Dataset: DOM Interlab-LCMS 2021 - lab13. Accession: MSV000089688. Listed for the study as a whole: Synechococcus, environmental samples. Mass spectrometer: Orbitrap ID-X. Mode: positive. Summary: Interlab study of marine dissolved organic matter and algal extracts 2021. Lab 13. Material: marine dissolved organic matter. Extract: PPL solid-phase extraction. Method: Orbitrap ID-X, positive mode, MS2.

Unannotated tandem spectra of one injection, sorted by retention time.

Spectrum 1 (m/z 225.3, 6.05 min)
55.1: 2
81.1: 6
95.1: 37
105.2: 5
107.2: 100
109.2: 4
111.2: 5
119.2: 7
123.2: 4
147.2: 6
151.2: 68
161.3: 8
165.3: 8
167.2: 52
179.3: 9
189.3: 3
207.3: 8
225.3: 6

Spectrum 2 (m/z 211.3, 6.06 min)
81.1: 8
81.2: 4
93.2: 3
95.1: 11
105.2: 5
107.2: 36
109.2: 8
119.2: 4
123.2: 7
137.2: 4
151.2: 100
151.3: 6
153.2: 28
165.3: 6
169.3: 4
193.3: 4
211.3: 8

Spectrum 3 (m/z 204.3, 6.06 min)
81.2: 15
109.2: 35
111.2: 4
127.2: 3
137.2: 100
155.2: 6
169.3: 11
173.3: 10
187.3: 21

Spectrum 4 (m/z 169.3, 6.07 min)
55.1: 5
67.1: 8
71.1: 10
79.1: 14
81.2: 61
85.1: 9
91.1: 5
95.1: 7
95.2: 4
99.1: 14
109.2: 100
123.2: 9
127.2: 49
137.2: 73
141.2: 12
151.2: 12
169.3: 37

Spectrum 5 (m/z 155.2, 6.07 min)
55.1: 21
55.1: 15
67.1: 27
69.1: 5
73.0: 7
79.1: 20
81.2: 100
83.1: 43
85.1: 8
85.1: 15
91.0: 6
91.1: 13
95.1: 25
99.1: 11
109.2: 59
111.2: 92
114.1: 9
114.2: 79
127.2: 32
129.2: 29
137.2: 30
155.2: 88

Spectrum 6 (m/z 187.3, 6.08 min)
55.1: 4
79.1: 4
80.1: 4
81.2: 17
82.2: 36
109.2: 17
110.2: 63
111.2: 4
112.2: 4
115.2: 2
128.2: 4
128.2: 4
137.2: 13
138.2: 100
153.2: 4
156.3: 13
173.5: 5

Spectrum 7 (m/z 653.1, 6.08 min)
87.1: 16
89.1: 100
90.2: 4
117.2: 2
130.2: 3
131.2: 6
133.2: 86
134.2: 5
173.5: 5
175.3: 5
177.3: 28
221.4: 6
283.5: 4
309.5: 2
327.5: 2
353.6: 3
547.9: 2
591.9: 2
636.0: 49
637.0: 21
653.1: 35

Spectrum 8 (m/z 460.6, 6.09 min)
173.5: 26
319.4: 25
347.5: 31
361.5: 25
365.5: 42
375.5: 24
379.5: 44
393.5: 44
397.5: 29
407.5: 50
407.6: 41
411.5: 28
425.6: 100
425.6: 46
426.6: 20
443.6: 32
460.7: 36
460.7: 47
460.7: 20

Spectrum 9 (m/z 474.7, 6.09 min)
87.1: 5
89.1: 5
103.1: 45
103.2: 6
117.2: 100
118.2: 5
133.2: 4
147.2: 6
161.2: 13
361.5: 4
379.5: 4
393.5: 4
407.5: 4
407.5: 5
421.6: 7
439.6: 5
439.6: 10
440.6: 4
457.7: 8
474.7: 5
474.7: 17

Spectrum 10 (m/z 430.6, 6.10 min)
115.2: 10
123.2: 20
159.2: 19
216.3: 100
307.4: 9
317.4: 10
335.4: 12
349.5: 15
353.5: 8
363.5: 13
367.5: 12
377.5: 18
377.5: 10
381.5: 13
395.5: 34
395.6: 15
413.6: 14
430.7: 40

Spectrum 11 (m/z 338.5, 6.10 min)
215.3: 9
260.4: 10
261.4: 10
275.4: 9
290.4: 11
303.4: 13
306.4: 12
307.4: 15
320.4: 11
320.5: 17
321.5: 17
322.4: 10
338.5: 17
338.5: 38
338.5: 24
338.6: 100

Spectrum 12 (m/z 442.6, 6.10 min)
319.4: 19
329.4: 21
347.5: 38
361.5: 44
365.5: 24
375.5: 29
379.5: 36
389.5: 42
389.5: 40
393.5: 27
407.5: 100
407.6: 54
408.5: 20
425.6: 65
425.6: 23
442.6: 42
442.7: 11
442.7: 11

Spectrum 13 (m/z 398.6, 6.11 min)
285.4: 14
299.4: 30
303.4: 38
317.5: 52
331.4: 32
335.4: 37
335.5: 38
345.5: 55
349.5: 27
363.5: 39
363.5: 100
366.5: 32
380.5: 31
381.5: 49
381.5: 72
398.5: 54
398.6: 58

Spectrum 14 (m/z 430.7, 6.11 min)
115.2: 8
123.2: 18
159.2: 18
216.3: 100
217.3: 8
289.4: 7
317.4: 9
335.4: 10
349.5: 11
363.5: 10
367.5: 10
377.5: 14
377.5: 11
381.5: 10
395.5: 22
395.6: 12
413.6: 11
430.7: 44

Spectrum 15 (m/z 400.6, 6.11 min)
86.2: 66
176.3: 99
199.4: 30
261.4: 23
279.4: 25
289.4: 12
289.4: 37
303.4: 24
307.4: 31
321.5: 39
335.4: 15
335.4: 29
339.5: 40
349.5: 43
353.4: 13
353.5: 40
367.5: 31
367.5: 100
385.5: 48

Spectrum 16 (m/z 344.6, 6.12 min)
62.1: 5
81.2: 6
84.2: 4
101.1: 6
102.2: 100
103.2: 4
119.2: 2
123.2: 19
128.2: 5
184.4: 3
309.4: 3
344.5: 6
344.6: 8
344.6: 68

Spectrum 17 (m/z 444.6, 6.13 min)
145.2: 12
303.4: 21
331.4: 27
345.5: 26
349.5: 33
359.5: 25
363.5: 44
367.5: 18
377.5: 39
381.5: 26
391.5: 58
395.5: 10
395.5: 28
409.5: 23
409.6: 100
409.6: 19
410.6: 21
427.6: 56
444.7: 17
444.7: 22
444.7: 13

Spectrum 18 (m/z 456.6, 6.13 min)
315.4: 24
343.5: 32
357.5: 27
361.5: 40
375.5: 44
379.5: 23
389.5: 34
393.5: 36
403.5: 55
403.6: 26
407.5: 32
421.6: 100
421.6: 32
422.6: 30
439.6: 63
456.6: 97
456.7: 18

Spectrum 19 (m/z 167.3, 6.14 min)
55.1: 46
55.1: 12
57.0: 3
79.1: 30
81.2: 18
83.2: 13
85.0: 32
91.1: 21
93.2: 30
95.1: 14
103.1: 6
107.2: 77
109.2: 69
111.1: 3
111.2: 26
121.1: 3
121.2: 22
125.2: 10
131.2: 24
139.2: 35
149.2: 53
167.3: 100

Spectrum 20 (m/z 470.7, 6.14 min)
357.5: 39
371.5: 32
375.5: 34
389.5: 35
389.5: 49
403.5: 35
407.5: 32
407.6: 35
417.5: 31
417.6: 72
435.6: 70
435.6: 100
436.6: 38
453.6: 45
453.6: 67
454.6: 32
470.7: 53
470.7: 18

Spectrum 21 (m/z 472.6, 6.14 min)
331.4: 27
359.5: 37
373.5: 27
377.5: 38
391.5: 43
395.5: 26
405.5: 41
409.6: 32
419.5: 55
419.6: 51
423.5: 34
437.6: 100
437.6: 70
438.6: 27
454.7: 11
455.6: 52
455.6: 28
472.7: 22
472.7: 14
472.7: 18

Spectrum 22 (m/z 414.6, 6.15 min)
289.4: 16
303.4: 31
303.4: 35
321.4: 50
321.5: 43
331.4: 15
335.4: 44
335.5: 45
349.4: 41
349.5: 32
353.5: 55
363.5: 42
363.5: 70
367.5: 42
381.5: 100
381.5: 95
399.5: 54
399.6: 41

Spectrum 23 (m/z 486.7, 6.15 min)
228.4: 25
341.6: 26
373.5: 37
391.5: 32
405.6: 42
415.6: 31
419.5: 17
419.5: 40
433.6: 69
433.6: 33
437.6: 29
451.6: 31
451.6: 100
451.6: 30
452.6: 34
469.6: 32
469.7: 16
470.6: 26
486.7: 19
486.7: 25
486.7: 25
486.8: 20

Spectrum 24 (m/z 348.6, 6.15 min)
115.2: 1
124.2: 5
127.2: 1
173.5: 1
199.2: 3
217.3: 1
229.3: 1
244.4: 1
265.3: 1
270.5: 1
298.5: 1
304.5: 2
313.4: 1
316.5: 40
317.5: 6
330.5: 1
348.5: 2
348.5: 3
348.6: 100
348.6: 3

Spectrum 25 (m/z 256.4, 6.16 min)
93.2: 2
122.2: 6
136.2: 11
150.2: 3
151.2: 2
164.2: 15
168.3: 5
179.2: 2
182.3: 4
192.3: 37
196.3: 32
224.3: 100
256.4: 6
256.4: 2

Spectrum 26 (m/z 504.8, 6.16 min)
89.1: 32
117.2: 100
118.2: 7
133.2: 27
161.2: 12
177.3: 11
391.5: 5
419.5: 5
433.6: 5
437.5: 5
437.6: 5
451.6: 5
451.6: 9
455.6: 5
469.6: 7
469.6: 9
487.7: 4
487.8: 17
488.8: 7
504.7: 7
504.7: 9
504.8: 13

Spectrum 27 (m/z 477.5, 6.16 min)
97.1: 29
125.1: 3
150.2: 16
169.2: 3
175.2: 2
277.2: 100
278.3: 9
424.6: 2
442.6: 2
445.6: 2
459.6: 4
460.6: 3
477.5: 69
477.6: 5
477.7: 13
477.7: 17
477.7: 9

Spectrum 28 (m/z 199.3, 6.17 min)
55.1: 20
55.1: 15
56.0: 3
74.2: 14
79.1: 11
83.2: 21
91.1: 9
93.2: 66
95.2: 11
97.2: 22
109.2: 12
111.2: 44
115.1: 4
121.1: 4
121.2: 81
123.2: 2
139.2: 3
139.2: 100
149.2: 12
163.2: 9
167.2: 36
181.3: 10

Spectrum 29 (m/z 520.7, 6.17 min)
95.1: 30
99.1: 23
167.2: 24
173.5: 27
179.2: 33
375.5: 29
389.5: 30
467.6: 30
471.6: 23
471.6: 34
485.6: 32
486.7: 25
489.6: 26
489.7: 53
502.7: 26
503.7: 48
503.7: 50
504.7: 25
520.7: 25
520.7: 89
520.8: 100
520.8: 40

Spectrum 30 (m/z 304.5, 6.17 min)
82.1: 13
105.1: 7
108.2: 3
119.2: 3
122.2: 2
150.2: 7
182.3: 100
183.3: 4
304.5: 77
